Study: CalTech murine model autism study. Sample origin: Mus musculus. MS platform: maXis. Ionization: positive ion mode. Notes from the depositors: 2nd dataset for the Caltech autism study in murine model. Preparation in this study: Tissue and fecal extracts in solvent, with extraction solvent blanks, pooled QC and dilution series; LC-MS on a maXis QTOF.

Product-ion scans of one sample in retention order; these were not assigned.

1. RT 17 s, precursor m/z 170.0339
114.060 : 4;
124.084 : 1;
124.930 : 2;
149.007 : 2;
151.047 : 2;
152.022 : 18;
157.180 : 1;
157.901 : 4;
158.916 : 5;
170.034 : 100

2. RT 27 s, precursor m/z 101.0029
88.023 : 19;
91.494 : 9;
101.002 : 100

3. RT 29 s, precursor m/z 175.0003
84.081 : 29;
85.031 : 32;
86.004 : 22;
96.046 : 24;
100.989 : 18;
107.949 : 28;
113.064 : 27;
116.976 : 29;
128.951 : 20;
130.047 : 100;
130.086 : 20;
133.007 : 22;
133.926 : 28;
134.107 : 18;
146.005 : 31;
146.996 : 16;
150.970 : 20;
159.065 : 30;
165.008 : 20;
168.949 : 27;
170.934 : 19;
175.003 : 61

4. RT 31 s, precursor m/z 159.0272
78.939 : 10;
79.021 : 29;
80.024 : 48;
81.018 : 39;
97.970 : 28;
101.002 : 9;
113.968 : 12;
115.052 : 10;
117.024 : 13;
117.055 : 5;
119.049 : 13;
123.085 : 10;
125.003 : 10;
132.078 : 9;
133.016 : 11;
134.939 : 7;
134.989 : 15;
139.992 : 6;
141.008 : 9;
141.092 : 7;
141.957 : 18;
159.029 : 100

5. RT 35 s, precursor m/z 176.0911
84.042 : 10;
98.974 : 8;
112.105 : 20;
116.987 : 8;
117.956 : 11;
118.083 : 11;
128.073 : 15;
130.035 : 13;
130.052 : 36;
130.084 : 23;
131.026 : 14;
131.088 : 14;
134.997 : 10;
142.952 : 10;
156.007 : 16;
156.969 : 11;
157.961 : 11;
158.003 : 21;
158.945 : 9;
160.075 : 54;
167.022 : 19;
176.089 : 100

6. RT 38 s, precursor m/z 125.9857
84.959 : 100;
96.995 : 5;
102.972 : 22;
124.044 : 5

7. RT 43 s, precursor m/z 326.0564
84.044 : 9;
85.020 : 14;
155.011 : 9;
188.999 : 9;
191.015 : 11;
211.010 : 16;
223.014 : 9;
230.089 : 13;
247.036 : 11;
247.235 : 10;
257.026 : 11;
257.072 : 9;
261.251 : 14;
265.023 : 9;
274.068 : 13;
282.053 : 9;
298.066 : 13;
307.042 : 12;
314.954 : 14;
317.044 : 16;
318.050 : 16;
326.057 : 100

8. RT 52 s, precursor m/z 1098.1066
83.086 : 5;
159.976 : 4;
160.076 : 100;
161.078 : 15;
177.101 : 91;
178.103 : 6;
179.104 : 4

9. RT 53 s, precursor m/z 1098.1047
160.075 : 100;
161.081 : 7;
177.034 : 8;
177.102 : 90;
178.104 : 12;
179.107 : 5;
181.088 : 3;
183.060 : 5;
291.066 : 15;
557.796 : 3;
564.930 : 3;
583.494 : 4;
586.460 : 3;
622.724 : 4;
633.131 : 4;
688.750 : 4;
743.293 : 5;
777.215 : 4;
922.026 : 4;
940.395 : 4;
943.937 : 6;
948.898 : 4

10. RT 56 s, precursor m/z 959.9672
137.044 : 7;
174.043 : 8;
269.093 : 6;
292.065 : 10;
293.078 : 9;
403.858 : 11;
455.138 : 9;
459.039 : 9;
469.919 : 5;
473.894 : 9;
559.159 : 21;
578.999 : 9;
608.690 : 7;
626.065 : 6;
679.826 : 12;
818.953 : 9;
834.963 : 10;
867.737 : 9;
957.980 : 15;
959.964 : 100

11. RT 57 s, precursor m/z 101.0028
100.096 : 11;
101.003 : 100;
101.023 : 12;
101.078 : 7

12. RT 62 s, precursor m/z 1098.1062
160.075 : 82;
161.079 : 12;
177.102 : 100;
178.103 : 9

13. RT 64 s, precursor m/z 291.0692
107.074 : 7;
123.039 : 5;
136.969 : 5;
137.023 : 4;
148.031 : 11;
148.110 : 5;
158.988 : 5;
159.026 : 100;
159.116 : 3;
161.058 : 6;
177.006 : 6;
214.157 : 4;
222.973 : 6;
231.047 : 5;
245.911 : 8;
258.855 : 6;
265.144 : 8;
289.208 : 5;
291.072 : 65

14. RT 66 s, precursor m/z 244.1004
79.019 : 7;
98.973 : 10;
120.061 : 7;
120.081 : 34;
131.047 : 5;
139.114 : 14;
149.069 : 11;
158.979 : 13;
166.034 : 10;
166.085 : 100;
166.130 : 6;
167.088 : 12;
167.970 : 8;
182.965 : 8;
183.926 : 8;
185.038 : 9;
197.007 : 6;
201.930 : 7;
202.963 : 7;
202.984 : 10;
216.950 : 5;
218.032 : 7

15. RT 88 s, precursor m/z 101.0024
88.023 : 8;
101.003 : 100

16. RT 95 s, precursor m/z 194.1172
98.976 : 4;
102.967 : 6;
114.053 : 5;
128.985 : 13;
133.104 : 6;
135.043 : 28;
136.877 : 5;
137.047 : 8;
152.953 : 7;
153.974 : 7;
166.998 : 15;
170.965 : 8;
176.986 : 9;
182.994 : 6;
194.120 : 100

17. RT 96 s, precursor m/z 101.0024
85.975 : 6;
86.003 : 8;
88.023 : 44;
90.947 : 4;
95.009 : 8;
96.007 : 8;
97.028 : 20;
101.003 : 100

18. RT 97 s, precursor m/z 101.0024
79.019 : 14;
80.018 : 3;
88.001 : 10;
88.020 : 23;
97.028 : 15;
101.004 : 100

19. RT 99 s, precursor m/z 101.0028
88.025 : 44;
88.118 : 8;
95.999 : 4;
97.028 : 15;
101.001 : 100

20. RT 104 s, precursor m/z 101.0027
79.018 : 15;
88.023 : 42;
90.950 : 7;
97.030 : 12;
101.003 : 100

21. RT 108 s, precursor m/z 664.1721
120.085 : 16;
142.087 : 16;
161.043 : 16;
186.074 : 25;
191.021 : 15;
204.082 : 21;
234.105 : 14;
290.112 : 18;
293.099 : 32;
359.089 : 16;
425.868 : 18;
437.158 : 45;
446.128 : 18;
447.081 : 15;
491.161 : 22;
512.580 : 14;
535.144 : 18;
566.185 : 36;
567.191 : 25;
638.331 : 15;
643.340 : 16;
664.174 : 100

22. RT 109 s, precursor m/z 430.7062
110.071 : 13;
116.070 : 9;
126.059 : 12;
131.080 : 9;
147.075 : 9;
169.074 : 7;
184.042 : 7;
205.096 : 12;
209.111 : 7;
212.059 : 9;
283.146 : 7;
287.149 : 10;
297.140 : 7;
350.155 : 7;
386.681 : 6;
387.225 : 8;
421.854 : 6;
422.192 : 8;
426.335 : 7;
428.190 : 6;
428.957 : 7;
430.703 : 100

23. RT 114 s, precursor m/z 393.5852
86.099 : 7;
120.083 : 9;
136.061 : 100;
137.046 : 8;
148.070 : 6;
175.918 : 5;
200.142 : 6;
243.086 : 8;
297.134 : 5;
307.672 : 5;
314.125 : 10;
330.064 : 8;
341.123 : 9;
342.176 : 6;
347.173 : 6;
348.074 : 35;
349.074 : 11;
359.132 : 8;
372.185 : 6;
384.170 : 6;
387.192 : 5;
391.186 : 5

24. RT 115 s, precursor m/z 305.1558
88.039 : 5;
104.052 : 6;
151.105 : 5;
155.018 : 6;
161.054 : 7;
169.098 : 7;
174.036 : 5;
176.074 : 5;
179.049 : 9;
180.054 : 6;
185.126 : 9;
187.111 : 6;
205.104 : 7;
220.082 : 7;
231.968 : 7;
244.057 : 7;
255.013 : 5;
261.148 : 6;
262.111 : 6;
277.804 : 6;
288.031 : 6;
305.156 : 100

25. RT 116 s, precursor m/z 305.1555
84.042 : 9;
84.080 : 20;
124.083 : 10;
140.017 : 11;
152.056 : 10;
172.113 : 11;
175.059 : 10;
187.070 : 9;
189.993 : 11;
194.128 : 11;
196.089 : 9;
203.072 : 10;
210.020 : 10;
221.167 : 12;
230.963 : 10;
235.080 : 12;
245.118 : 9;
249.102 : 13;
256.097 : 9;
268.034 : 14;
271.087 : 14;
305.159 : 100

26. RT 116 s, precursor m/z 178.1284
79.024 : 7;
97.008 : 5;
97.063 : 3;
101.002 : 42;
119.047 : 14;
119.084 : 7;
127.087 : 10;
135.064 : 6;
136.930 : 5;
138.014 : 6;
139.020 : 6;
140.033 : 10;
148.068 : 7;
150.012 : 6;
152.964 : 6;
154.086 : 9;
160.075 : 13;
162.049 : 9;
178.126 : 100

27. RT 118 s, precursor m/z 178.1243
79.019 : 5;
101.002 : 7;
104.056 : 12;
105.072 : 5;
119.051 : 28;
119.083 : 8;
128.019 : 10;
131.001 : 8;
135.016 : 13;
135.060 : 12;
146.041 : 7;
149.079 : 5;
160.072 : 9;
160.952 : 8;
178.122 : 100

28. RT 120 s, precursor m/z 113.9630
90.946 : 33;
93.010 : 43;
97.030 : 35;
99.031 : 63;
113.964 : 100

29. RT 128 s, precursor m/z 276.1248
86.100 : 24;
118.922 : 14;
127.072 : 15;
155.118 : 21;
159.121 : 13;
169.070 : 13;
170.117 : 15;
172.956 : 18;
182.088 : 22;
201.012 : 15;
202.997 : 15;
230.117 : 21;
230.933 : 19;
234.071 : 20;
235.986 : 16;
242.867 : 17;
248.969 : 12;
253.007 : 18;
255.030 : 15;
259.096 : 16;
274.307 : 15;
276.128 : 100

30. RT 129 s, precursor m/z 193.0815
79.020 : 8;
121.061 : 7;
121.082 : 10;
133.025 : 9;
133.096 : 9;
135.042 : 27;
146.065 : 8;
152.946 : 9;
161.811 : 10;
165.007 : 13;
169.986 : 7;
187.000 : 7;
193.081 : 100

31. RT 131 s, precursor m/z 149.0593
84.044 : 5;
97.993 : 6;
105.038 : 8;
107.046 : 9;
115.975 : 7;
121.063 : 65;
122.018 : 7;
122.072 : 4;
130.965 : 4;
131.051 : 6;
137.016 : 7;
137.964 : 5;
139.031 : 9;
149.056 : 100

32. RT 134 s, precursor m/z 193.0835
89.062 : 8;
101.055 : 5;
120.058 : 13;
121.063 : 9;
125.027 : 9;
129.135 : 9;
139.033 : 9;
149.086 : 11;
153.030 : 7;
159.014 : 6;
164.030 : 9;
175.041 : 10;
181.002 : 9;
182.028 : 8;
193.083 : 100

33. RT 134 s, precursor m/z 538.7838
84.078 : 12;
86.097 : 12;
129.101 : 37;
186.094 : 10;
210.060 : 11;
308.093 : 12;
385.136 : 10;
401.029 : 12;
424.463 : 12;
431.953 : 17;
434.169 : 11;
459.143 : 14;
485.234 : 11;
498.485 : 21;
528.419 : 12;
528.497 : 16;
535.965 : 12;
536.263 : 12;
536.578 : 13;
536.858 : 17;
537.283 : 13;
538.781 : 100

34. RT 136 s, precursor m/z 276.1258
132.009 : 7;
137.042 : 11;
137.131 : 6;
140.111 : 6;
145.901 : 7;
148.075 : 5;
149.022 : 10;
152.067 : 5;
156.078 : 6;
170.084 : 11;
175.150 : 6;
188.117 : 7;
194.071 : 6;
204.057 : 7;
208.037 : 7;
219.027 : 6;
230.121 : 14;
237.133 : 7;
257.264 : 6;
259.096 : 11;
273.880 : 5;
276.123 : 100

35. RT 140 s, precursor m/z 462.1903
101.059 : 10;
109.096 : 11;
130.068 : 12;
162.018 : 13;
164.074 : 12;
177.030 : 33;
212.110 : 16;
235.062 : 10;
288.057 : 10;
333.147 : 12;
353.023 : 11;
370.184 : 12;
382.188 : 11;
387.151 : 13;
403.234 : 12;
404.884 : 11;
410.789 : 13;
437.163 : 10;
445.140 : 10;
459.516 : 10;
460.181 : 15;
462.189 : 100

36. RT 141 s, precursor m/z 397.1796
112.989 : 3;
135.111 : 4;
138.070 : 4;
148.080 : 4;
164.105 : 6;
188.108 : 8;
192.139 : 14;
197.011 : 7;
215.022 : 4;
216.140 : 9;
234.120 : 4;
234.148 : 100;
235.149 : 13;
257.019 : 5;
301.061 : 3;
328.053 : 4;
335.032 : 4;
336.966 : 4;
377.235 : 4;
388.142 : 4;
395.141 : 6;
395.427 : 5

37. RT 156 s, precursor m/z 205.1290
81.051 : 15;
90.052 : 10;
126.050 : 7;
147.070 : 18;
161.076 : 12;
161.100 : 5;
162.101 : 10;
162.970 : 9;
163.111 : 21;
166.045 : 9;
168.909 : 9;
178.122 : 18;
180.982 : 18;
181.997 : 9;
183.024 : 12;
187.089 : 9;
189.054 : 8;
192.078 : 14;
198.995 : 14;
205.125 : 100

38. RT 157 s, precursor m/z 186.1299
114.953 : 10;
118.945 : 10;
121.050 : 5;
127.089 : 10;
132.046 : 9;
140.000 : 24;
145.103 : 9;
145.927 : 8;
146.102 : 15;
163.116 : 100;
164.118 : 23;
167.108 : 16;
168.822 : 8;
169.106 : 10;
175.035 : 9;
181.125 : 35;
186.128 : 43

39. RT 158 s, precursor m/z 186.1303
75.025 : 9;
79.022 : 6;
97.129 : 6;
113.955 : 7;
117.978 : 10;
127.092 : 5;
145.106 : 32;
146.104 : 7;
154.040 : 9;
158.046 : 8;
163.061 : 8;
163.114 : 100;
164.058 : 11;
165.113 : 8;
174.062 : 9;
177.013 : 7;
180.954 : 11;
181.123 : 16;
182.122 : 7;
183.002 : 7;
184.039 : 9;
186.131 : 73

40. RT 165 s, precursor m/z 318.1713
84.958 : 8;
125.143 : 8;
135.123 : 9;
146.060 : 8;
153.069 : 9;
155.074 : 9;
180.978 : 13;
182.158 : 10;
211.062 : 8;
214.181 : 17;
240.138 : 12;
241.150 : 10;
245.079 : 10;
256.990 : 13;
257.975 : 8;
259.152 : 9;
268.718 : 19;
269.023 : 10;
272.166 : 9;
277.191 : 10;
301.154 : 12;
318.175 : 100

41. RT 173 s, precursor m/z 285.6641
85.068 : 12;
95.086 : 13;
138.141 : 15;
147.111 : 12;
157.064 : 12;
157.080 : 13;
161.127 : 12;
163.903 : 13;
183.079 : 17;
206.115 : 56;
215.118 : 17;
224.126 : 100;
225.127 : 13;
233.127 : 40;
242.138 : 51;
251.142 : 44;
260.148 : 30;
261.151 : 21;
269.108 : 13;
272.161 : 17;
274.155 : 46;
283.163 : 33

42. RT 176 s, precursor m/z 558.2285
86.100 : 18;
101.008 : 12;
185.038 : 11;
201.042 : 13;
211.025 : 12;
219.174 : 100;
220.180 : 14;
265.038 : 14;
276.034 : 10;
309.140 : 11;
341.054 : 10;
356.112 : 13;
387.699 : 10;
423.393 : 13;
442.487 : 14;
458.512 : 10;
470.168 : 11;
519.472 : 10;
519.988 : 12;
528.500 : 22;
529.780 : 14;
558.234 : 78

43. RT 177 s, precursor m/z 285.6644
93.067 : 15;
162.062 : 20;
182.034 : 15;
183.111 : 17;
184.092 : 16;
185.101 : 16;
190.127 : 18;
191.104 : 16;
209.115 : 20;
215.121 : 69;
216.106 : 17;
217.120 : 20;
218.126 : 21;
224.125 : 90;
233.130 : 89;
252.852 : 20;
260.146 : 22;
263.150 : 100;
272.156 : 47;
274.153 : 25;
283.166 : 16;
284.159 : 23

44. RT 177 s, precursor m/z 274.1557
93.072 : 30;
107.081 : 35;
113.962 : 70;
139.002 : 34;
149.005 : 31;
170.042 : 30;
174.984 : 48;
176.090 : 53;
177.037 : 37;
178.079 : 34;
183.084 : 36;
194.094 : 40;
206.114 : 65;
207.051 : 36;
208.012 : 39;
216.063 : 52;
224.092 : 37;
224.128 : 77;
233.129 : 100;
263.147 : 45;
263.837 : 53;
272.154 : 31

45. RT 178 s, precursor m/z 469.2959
355.264 : 21;
373.279 : 10;
389.245 : 12;
410.742 : 10;
411.220 : 11;
419.263 : 13;
429.230 : 27;
431.276 : 47;
432.280 : 13;
436.767 : 11;
437.269 : 36;
437.772 : 12;
438.774 : 19;
446.195 : 10;
446.276 : 100;
446.780 : 70;
447.240 : 62;
447.281 : 17;
448.245 : 12;
448.782 : 13;
449.310 : 11;
451.238 : 11

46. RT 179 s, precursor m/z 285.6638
77.008 : 23;
140.034 : 16;
161.136 : 21;
173.080 : 24;
174.080 : 15;
195.059 : 19;
206.112 : 15;
209.116 : 19;
215.121 : 45;
218.046 : 15;
224.124 : 100;
224.886 : 18;
233.132 : 40;
242.132 : 42;
251.137 : 29;
254.144 : 35;
260.144 : 25;
263.151 : 52;
263.330 : 20;
271.127 : 21;
272.157 : 73;
274.159 : 47

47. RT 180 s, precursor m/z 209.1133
84.960 : 12;
85.099 : 11;
128.926 : 14;
133.105 : 7;
150.066 : 6;
151.897 : 9;
158.075 : 15;
171.906 : 21;
182.155 : 11;
191.078 : 12;
194.141 : 16;
209.114 : 100

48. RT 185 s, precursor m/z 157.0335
78.960 : 17;
79.022 : 100;
102.090 : 4;
126.031 : 11;
140.061 : 11

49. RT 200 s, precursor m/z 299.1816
110.063 : 8;
115.055 : 8;
121.102 : 6;
125.062 : 7;
134.066 : 13;
137.130 : 9;
145.098 : 5;
147.113 : 6;
177.010 : 6;
188.966 : 7;
194.166 : 7;
230.117 : 6;
233.080 : 7;
239.098 : 19;
240.171 : 8;
247.125 : 9;
260.107 : 8;
274.038 : 6;
279.227 : 11;
288.165 : 13;
295.868 : 10;
299.183 : 100

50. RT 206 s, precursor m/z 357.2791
95.085 : 18;
133.101 : 23;
147.109 : 13;
149.130 : 12;
153.094 : 9;
161.130 : 23;
162.956 : 10;
167.109 : 10;
175.145 : 13;
209.157 : 10;
215.180 : 16;
243.071 : 10;
247.173 : 12;
255.089 : 11;
257.221 : 10;
259.207 : 10;
275.203 : 11;
313.130 : 9;
320.085 : 9;
339.242 : 15;
355.207 : 11;
357.281 : 100

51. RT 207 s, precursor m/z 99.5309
86.004 : 82;
87.004 : 100;
88.024 : 30;
90.948 : 46;
95.010 : 89;
96.006 : 82

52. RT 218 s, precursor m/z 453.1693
119.086 : 15;
154.046 : 9;
186.930 : 8;
234.030 : 9;
241.970 : 9;
264.894 : 8;
266.180 : 8;
268.101 : 9;
275.121 : 8;
291.072 : 10;
308.090 : 10;
309.135 : 8;
332.919 : 15;
350.915 : 9;
353.025 : 9;
373.191 : 9;
405.140 : 11;
413.960 : 9;
423.064 : 9;
435.244 : 9;
445.138 : 8;
453.167 : 100

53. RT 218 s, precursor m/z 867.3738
83.086 : 4;
86.102 : 5;
119.087 : 6;
120.079 : 4;
148.077 : 4;
404.179 : 4;
437.190 : 10;
453.166 : 100;
454.174 : 26;
455.163 : 13;
480.322 : 5;
552.931 : 4;
603.528 : 10;
604.544 : 6;
605.095 : 8;
605.378 : 5;
605.548 : 19;
650.283 : 5;
651.129 : 5;
749.346 : 4;
863.622 : 4;
863.831 : 5

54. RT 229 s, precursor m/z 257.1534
95.088 : 12;
105.052 : 14;
134.045 : 11;
159.034 : 10;
163.066 : 16;
164.100 : 15;
175.106 : 14;
184.108 : 14;
197.099 : 11;
214.086 : 14;
223.087 : 13;
225.105 : 20;
225.136 : 89;
227.101 : 17;
230.048 : 11;
231.069 : 11;
234.137 : 100;
243.097 : 21;
243.161 : 15;
246.145 : 41;
248.155 : 11;
255.150 : 19

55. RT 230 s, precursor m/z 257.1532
101.948 : 34;
135.096 : 22;
135.119 : 21;
159.006 : 17;
160.014 : 23;
171.086 : 18;
177.092 : 18;
187.080 : 20;
190.965 : 19;
213.244 : 23;
215.993 : 28;
221.027 : 24;
225.091 : 17;
225.133 : 46;
233.130 : 100;
234.083 : 43;
234.133 : 88;
235.074 : 28;
235.138 : 33;
237.145 : 40;
240.108 : 24;
246.138 : 26

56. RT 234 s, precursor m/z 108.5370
95.013 : 65;
96.007 : 100;
97.951 : 57;
101.011 : 69;
104.015 : 43

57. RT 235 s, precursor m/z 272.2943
90.054 : 4;
107.068 : 3;
135.075 : 6;
136.975 : 7;
137.000 : 4;
139.029 : 11;
140.956 : 3;
154.988 : 6;
168.960 : 4;
171.899 : 3;
193.156 : 3;
195.082 : 5;
210.957 : 5;
225.162 : 4;
230.941 : 4;
240.090 : 5;
248.968 : 12;
250.964 : 3;
251.091 : 4;
255.173 : 3;
259.805 : 5;
272.293 : 100

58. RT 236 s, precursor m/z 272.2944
85.098 : 11;
108.955 : 5;
116.908 : 10;
136.974 : 8;
139.031 : 6;
142.031 : 5;
152.952 : 5;
154.992 : 13;
155.045 : 5;
170.912 : 5;
185.132 : 5;
190.967 : 6;
192.098 : 5;
197.042 : 7;
202.071 : 6;
206.978 : 6;
207.073 : 6;
217.107 : 5;
230.992 : 6;
255.219 : 5;
266.979 : 10;
272.296 : 100

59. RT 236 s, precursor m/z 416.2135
103.052 : 3;
115.051 : 5;
119.084 : 100;
120.064 : 4;
121.101 : 7;
135.080 : 27;
147.063 : 6;
149.138 : 3;
153.044 : 3;
157.103 : 4;
229.191 : 4;
258.936 : 3;
271.081 : 5;
279.144 : 4;
294.961 : 3;
339.271 : 4;
357.149 : 3;
357.276 : 23;
366.671 : 3;
396.073 : 4

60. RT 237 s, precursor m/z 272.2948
79.020 : 13;
95.085 : 12;
99.079 : 7;
100.966 : 8;
131.002 : 8;
154.987 : 8;
159.025 : 16;
170.952 : 7;
172.999 : 8;
176.959 : 9;
177.017 : 7;
184.069 : 9;
187.991 : 10;
190.985 : 10;
197.975 : 8;
210.959 : 8;
212.971 : 9;
237.121 : 12;
248.003 : 10;
248.980 : 9;
266.973 : 12;
272.298 : 100

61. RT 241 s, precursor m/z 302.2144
81.061 : 9;
87.029 : 10;
106.051 : 8;
114.034 : 8;
161.080 : 10;
198.222 : 41;
204.111 : 9;
211.154 : 11;
213.021 : 8;
234.986 : 8;
240.986 : 11;
241.955 : 20;
243.071 : 9;
256.203 : 13;
259.865 : 9;
261.906 : 10;
282.236 : 14;
282.282 : 35;
283.228 : 10;
283.280 : 24;
299.187 : 8;
302.215 : 100

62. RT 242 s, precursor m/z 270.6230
82.944 : 58;
118.921 : 82;
136.009 : 30;
136.936 : 54;
149.012 : 40;
154.941 : 100;
154.989 : 33;
169.155 : 42;
172.950 : 88;
177.126 : 42;
183.078 : 42;
188.982 : 65;
197.120 : 49;
210.974 : 77;
227.088 : 51;
230.950 : 30;
235.100 : 30;
237.067 : 35;
242.082 : 54;
248.961 : 65;
254.110 : 56;
266.977 : 47

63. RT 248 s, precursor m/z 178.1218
119.048 : 6;
131.002 : 6;
136.936 : 4;
146.004 : 4;
147.997 : 10;
155.975 : 7;
178.126 : 100
